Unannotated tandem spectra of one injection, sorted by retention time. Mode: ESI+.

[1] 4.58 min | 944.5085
<peaks>
286.1754(452)
298.1389(307)
411.2229(190)
528.2469(182)
546.2557(156)
558.2943(216)
641.3281(181)
659.3408(512)
660.3408(196)
944.5092(1000)
</peaks>

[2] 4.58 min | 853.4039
<peaks>
110.0726(197)
120.0810(430)
129.1037(162)
207.1161(141)
235.1149(154)
237.1231(1000)
246.1462(170)
265.1175(524)
520.2335(148)
647.8134(178)
</peaks>

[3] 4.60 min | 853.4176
<peaks>
120.0805(770)
129.1021(433)
207.1119(213)
237.1216(641)
265.1160(383)
492.2442(229)
523.2811(184)
647.8093(182)
728.3297(266)
853.4225(1000)
</peaks>

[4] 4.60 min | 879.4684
<peaks>
157.1319(24)
185.1269(32)
251.1146(33)
269.1219(51)
453.2395(49)
470.2680(43)
566.3043(36)
584.2794(21)
766.3851(41)
879.4689(1000)
</peaks>

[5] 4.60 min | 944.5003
<peaks>
169.0954(208)
286.1746(447)
298.1377(372)
387.2227(227)
445.2018(204)
558.2881(335)
641.3259(242)
659.3356(638)
660.3439(358)
944.5027(1000)
</peaks>

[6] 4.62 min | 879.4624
<peaks>
157.1310(26)
185.1266(44)
251.1119(36)
269.1217(48)
453.2392(51)
470.2625(53)
549.2753(25)
566.3049(31)
766.3804(53)
879.4629(1000)
</peaks>

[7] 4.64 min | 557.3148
<peaks>
102.0555(140)
183.1118(569)
197.1020(139)
201.1224(1000)
211.1065(206)
244.0915(372)
268.1273(136)
310.1855(153)
315.1273(135)
458.3061(258)
</peaks>

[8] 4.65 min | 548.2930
<peaks>
110.0712(842)
120.0806(984)
132.1030(303)
141.1017(625)
169.0953(1000)
178.1325(239)
223.1542(901)
251.1484(838)
298.1368(455)
300.1891(386)
</peaks>

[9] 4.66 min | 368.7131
<peaks>
120.0804(565)
128.1069(175)
129.1020(989)
146.1170(210)
173.1269(1000)
184.1072(146)
186.1257(110)
209.0903(434)
226.1164(383)
244.1268(231)
</peaks>

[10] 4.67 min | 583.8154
<peaks>
120.0813(253)
132.1026(217)
141.1028(354)
169.0974(606)
192.0768(181)
203.1385(260)
209.1037(1000)
298.1394(306)
300.1925(403)
322.1871(623)
</peaks>

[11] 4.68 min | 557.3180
<peaks>
102.0555(172)
115.0507(128)
183.1121(502)
187.0725(136)
201.1232(1000)
211.1072(228)
244.0924(329)
310.1872(158)
315.1299(156)
458.3081(296)
</peaks>

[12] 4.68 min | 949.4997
<peaks>
270.1816(292)
341.2173(350)
375.2019(224)
460.2910(291)
488.2870(236)
609.2862(231)
690.3450(173)
747.3647(211)
860.4481(317)
949.4992(1000)
</peaks>

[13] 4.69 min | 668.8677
<peaks>
110.0722(344)
120.0821(251)
141.1027(358)
169.0975(629)
286.1758(1000)
287.1786(203)
365.2284(328)
393.2229(579)
478.3136(198)
506.3076(457)
</peaks>

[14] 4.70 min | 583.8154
<peaks>
120.0817(335)
132.1021(235)
141.1029(418)
169.0973(702)
181.1081(207)
203.1382(205)
209.1037(1000)
298.1394(213)
300.1926(367)
322.1874(594)
</peaks>

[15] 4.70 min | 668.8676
<peaks>
110.0728(259)
120.0820(277)
141.1029(494)
169.0981(696)
189.1239(203)
286.1762(1000)
365.2303(340)
393.2234(420)
478.3141(210)
506.3098(440)
</peaks>

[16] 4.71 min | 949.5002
<peaks>
120.0802(231)
270.1815(296)
341.2200(488)
375.2003(228)
460.2919(226)
609.2876(224)
649.3016(247)
747.3635(231)
860.4462(326)
949.5009(1000)
</peaks>

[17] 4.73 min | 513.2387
<peaks>
110.0719(288)
120.0810(431)
129.1023(122)
136.0758(1000)
166.0607(194)
207.1228(171)
235.1179(606)
283.1427(234)
400.1597(174)
497.2115(211)
</peaks>

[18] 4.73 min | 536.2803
<peaks>
104.0543(180)
120.0807(578)
129.1021(183)
206.0980(375)
233.1614(186)
248.1587(373)
251.1198(1000)
279.1139(169)
349.2046(172)
446.2588(388)
</peaks>

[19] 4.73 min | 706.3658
<peaks>
110.0717(675)
209.1020(1000)
212.1015(620)
215.1371(421)
238.1172(267)
283.1378(290)
440.6837(308)
538.2223(724)
669.2629(870)
670.2631(315)
</peaks>

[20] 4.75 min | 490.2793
<peaks>
118.0869(193)
120.0815(129)
129.1031(434)
159.1128(207)
173.1289(1000)
201.1233(206)
205.1183(304)
226.1185(198)
233.1643(117)
244.1291(281)
</peaks>

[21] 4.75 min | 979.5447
<peaks>
129.1030(165)
244.1288(297)
444.2454(169)
573.3025(128)
591.3118(281)
592.3151(97)
704.3956(240)
775.4325(249)
776.4365(102)
979.5441(1000)
</peaks>

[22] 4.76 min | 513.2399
<peaks>
110.0724(293)
120.0812(685)
136.0761(1000)
166.0610(174)
207.1203(205)
235.1183(519)
248.1590(201)
283.1443(239)
446.2603(241)
497.2128(174)
</peaks>

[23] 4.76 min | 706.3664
<peaks>
110.0727(344)
166.0613(281)
209.1028(1000)
212.1038(536)
215.1381(335)
238.1158(248)
308.1750(222)
538.2244(386)
669.2637(592)
670.2689(277)
</peaks>

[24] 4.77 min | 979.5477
<peaks>
129.1031(197)
244.1292(304)
444.2459(205)
573.3025(110)
591.3145(304)
704.3997(246)
775.4355(208)
776.4394(134)
862.4707(102)
979.5483(1000)
</peaks>

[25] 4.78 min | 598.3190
<peaks>
125.0718(134)
136.0769(877)
159.0920(196)
171.1499(1000)
199.1446(691)
256.1446(220)
284.1396(217)
417.7172(364)
418.2168(144)
551.2953(307)
</peaks>

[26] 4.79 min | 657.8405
<peaks>
110.0725(480)
120.0820(442)
129.1029(582)
166.0617(418)
185.1654(1000)
213.1601(392)
237.1335(481)
251.1494(318)
270.1826(629)
384.1874(322)
</peaks>

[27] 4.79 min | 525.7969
<peaks>
110.0726(278)
120.0811(421)
129.1037(482)
159.1134(250)
173.1291(1000)
187.1081(214)
189.1230(220)
201.1251(217)
209.0996(226)
244.1307(289)
</peaks>

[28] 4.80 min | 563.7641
<peaks>
110.0722(207)
120.0814(122)
136.0763(313)
192.1017(126)
235.1183(301)
237.1233(1000)
238.1253(131)
265.1170(105)
400.1606(113)
497.2131(118)
</peaks>

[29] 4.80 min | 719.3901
<peaks>
110.0715(159)
120.0808(154)
141.1021(235)
169.0966(517)
187.1438(172)
286.1749(1000)
287.1783(182)
466.2753(106)
494.2706(244)
607.3552(244)
</peaks>

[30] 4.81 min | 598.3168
<peaks>
110.0724(240)
120.0810(234)
136.0754(1000)
159.0909(252)
171.1493(708)
199.1431(547)
251.1496(291)
256.1427(255)
417.7146(360)
551.2923(266)
</peaks>

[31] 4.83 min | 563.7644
<peaks>
110.0721(206)
120.0809(148)
136.0760(341)
166.0610(118)
192.1017(142)
235.1187(312)
237.1231(1000)
238.1258(142)
400.1603(117)
497.2136(117)
</peaks>

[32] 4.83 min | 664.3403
<peaks>
120.0812(299)
136.0764(170)
157.1323(95)
199.1446(94)
215.1022(94)
217.1180(1000)
218.1220(106)
302.1483(963)
303.1509(172)
465.2103(139)
</peaks>

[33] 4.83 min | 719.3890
<peaks>
110.0720(246)
120.0807(179)
129.1028(122)
141.1018(164)
169.0959(395)
286.1755(1000)
287.1769(142)
466.2740(194)
494.2706(226)
607.3530(331)
</peaks>

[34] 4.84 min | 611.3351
<peaks>
133.0861(135)
166.0858(133)
345.1801(798)
346.1838(141)
470.2630(761)
471.2661(231)
486.2563(618)
487.2610(182)
608.3232(148)
611.3361(1000)
</peaks>

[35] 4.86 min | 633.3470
<peaks>
110.0732(184)
120.0814(147)
141.1035(142)
169.0955(288)
181.1063(138)
209.1033(295)
322.1882(212)
630.3315(222)
630.8284(232)
633.3380(1000)
</peaks>

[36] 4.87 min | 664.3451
<peaks>
110.0734(201)
120.0821(774)
136.0756(176)
157.1319(204)
187.1067(176)
201.1209(198)
207.1191(222)
217.1179(1000)
302.1503(542)
303.1523(193)
</peaks>

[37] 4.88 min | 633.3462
<peaks>
110.0716(185)
120.0812(197)
133.0859(178)
169.0975(214)
209.1016(191)
322.1865(127)
630.3245(235)
630.8332(147)
631.3364(166)
633.3378(1000)
</peaks>

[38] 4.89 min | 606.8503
<peaks>
110.0726(489)
120.0811(436)
129.1036(312)
183.1122(553)
201.1231(1000)
211.1078(238)
212.1068(261)
235.1161(364)
268.1287(234)
557.3749(367)
</peaks>

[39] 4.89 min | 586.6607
<peaks>
110.0728(585)
120.0815(1000)
129.1034(328)
132.0824(364)
136.0761(355)
159.0898(295)
169.0971(284)
210.1099(267)
215.1380(334)
237.1251(311)
</peaks>

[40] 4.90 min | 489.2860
<peaks>
120.0807(326)
129.1022(727)
157.1339(1000)
173.1283(760)
184.1075(157)
185.1275(235)
201.1225(320)
209.0943(171)
226.1177(407)
244.1276(483)
</peaks>

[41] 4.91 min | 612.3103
<peaks>
110.0722(220)
120.0812(1000)
121.0846(102)
129.1025(152)
207.1121(93)
209.1031(86)
235.1065(82)
237.1228(114)
251.1508(90)
260.0870(105)
</peaks>

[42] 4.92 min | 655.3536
<peaks>
120.0821(114)
129.1005(108)
133.0859(80)
349.1848(66)
393.2052(62)
437.2315(92)
652.3405(131)
652.8425(119)
653.3432(151)
655.3508(1000)
</peaks>

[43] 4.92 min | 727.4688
<peaks>
110.0708(853)
129.1019(809)
271.1405(1000)
285.1541(664)
398.2372(853)
452.2860(715)
469.3073(657)
480.2819(659)
497.3053(877)
727.4727(877)
</peaks>

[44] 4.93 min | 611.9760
<peaks>
110.0722(115)
120.0813(1000)
121.0837(69)
129.1028(195)
209.1022(69)
223.1556(69)
237.1218(70)
251.1504(76)
260.0876(100)
343.1607(65)
</peaks>

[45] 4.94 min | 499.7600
<peaks>
120.0816(827)
129.1034(234)
199.1068(150)
217.1183(1000)
243.1255(564)
245.1242(141)
251.1185(153)
271.1213(318)
407.2248(202)
435.2207(186)
</peaks>

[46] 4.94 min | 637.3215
<peaks>
199.1817(36)
227.1760(34)
343.1642(398)
344.1722(1000)
345.1758(273)
346.1772(47)
469.2554(232)
470.2588(65)
512.2382(151)
637.3218(353)
</peaks>

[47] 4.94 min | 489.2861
<peaks>
110.0715(396)
120.0816(584)
129.1028(819)
157.1334(826)
173.1284(1000)
185.1284(280)
201.1228(267)
226.1184(382)
244.1302(699)
391.1967(288)
</peaks>

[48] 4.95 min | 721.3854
<peaks>
129.1017(273)
141.1039(368)
169.0964(558)
186.1226(1000)
214.1166(688)
245.0763(253)
329.1461(330)
458.1871(443)
458.3054(261)
721.3895(624)
</peaks>

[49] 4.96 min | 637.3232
<peaks>
110.0726(48)
120.0812(80)
199.1790(47)
343.1656(384)
344.1732(1000)
345.1750(271)
469.2572(163)
470.2580(64)
512.2404(151)
637.3244(329)
</peaks>

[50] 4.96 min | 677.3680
<peaks>
120.0815(102)
133.0857(75)
169.0976(96)
203.1412(77)
300.1917(92)
393.2137(73)
674.3508(85)
674.8568(108)
675.3631(76)
677.3648(1000)
</peaks>

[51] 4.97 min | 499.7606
<peaks>
110.0722(250)
120.0805(870)
129.1039(421)
217.1184(1000)
234.1221(261)
237.1284(205)
243.1269(384)
244.1265(221)
343.1644(298)
418.1986(232)
</peaks>

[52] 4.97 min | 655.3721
<peaks>
110.0726(348)
120.0820(739)
129.1036(896)
133.0864(1000)
173.1281(335)
177.1118(418)
207.1160(333)
210.1138(426)
237.1268(382)
652.3531(360)
</peaks>

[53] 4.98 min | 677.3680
<peaks>
110.0741(151)
129.1029(245)
133.0847(179)
141.1026(113)
169.0969(155)
393.2192(138)
506.3029(163)
674.3547(179)
674.8566(144)
677.3624(1000)
</peaks>

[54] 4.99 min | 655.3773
<peaks>
110.0714(1000)
113.0595(336)
120.0830(365)
129.1015(674)
133.0869(958)
166.0658(303)
177.1124(392)
210.1121(315)
237.1323(310)
652.3371(429)
</peaks>

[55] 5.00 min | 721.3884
<peaks>
120.0815(157)
169.0977(188)
186.1246(271)
187.1078(185)
214.1162(178)
286.1743(122)
437.2391(127)
481.2658(149)
718.3785(243)
721.3882(1000)
</peaks>

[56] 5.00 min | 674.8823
<peaks>
110.0727(543)
120.0793(718)
129.1025(1000)
133.0857(744)
169.0971(770)
177.1106(437)
300.1918(393)
437.2343(409)
481.2614(377)
525.2919(368)
</peaks>

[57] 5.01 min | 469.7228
<peaks>
110.0722(385)
120.0816(845)
136.0758(1000)
137.0799(205)
166.0614(196)
207.1217(172)
235.1176(508)
257.1378(179)
283.1420(297)
345.1789(573)
</peaks>

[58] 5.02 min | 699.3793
<peaks>
110.0713(120)
133.0862(87)
177.1120(59)
209.1033(69)
217.1094(59)
437.2346(61)
696.3655(204)
696.8625(109)
697.3711(107)
699.3753(1000)
</peaks>

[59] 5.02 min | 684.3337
<peaks>
110.0714(912)
120.0805(869)
133.0874(444)
136.0746(431)
146.1169(1000)
209.1034(846)
212.1020(385)
217.1524(379)
538.2193(315)
669.2602(524)
</peaks>

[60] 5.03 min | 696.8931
<peaks>
110.0704(395)
120.0802(455)
129.1026(383)
133.0855(1000)
166.0604(377)
177.1113(402)
210.1111(919)
217.1088(473)
437.2376(428)
481.2632(548)
</peaks>

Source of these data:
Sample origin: Homo sapiens
Instrument: maXis
Study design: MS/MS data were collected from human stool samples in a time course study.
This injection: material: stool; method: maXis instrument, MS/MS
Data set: Human Stool Study from Human Stool
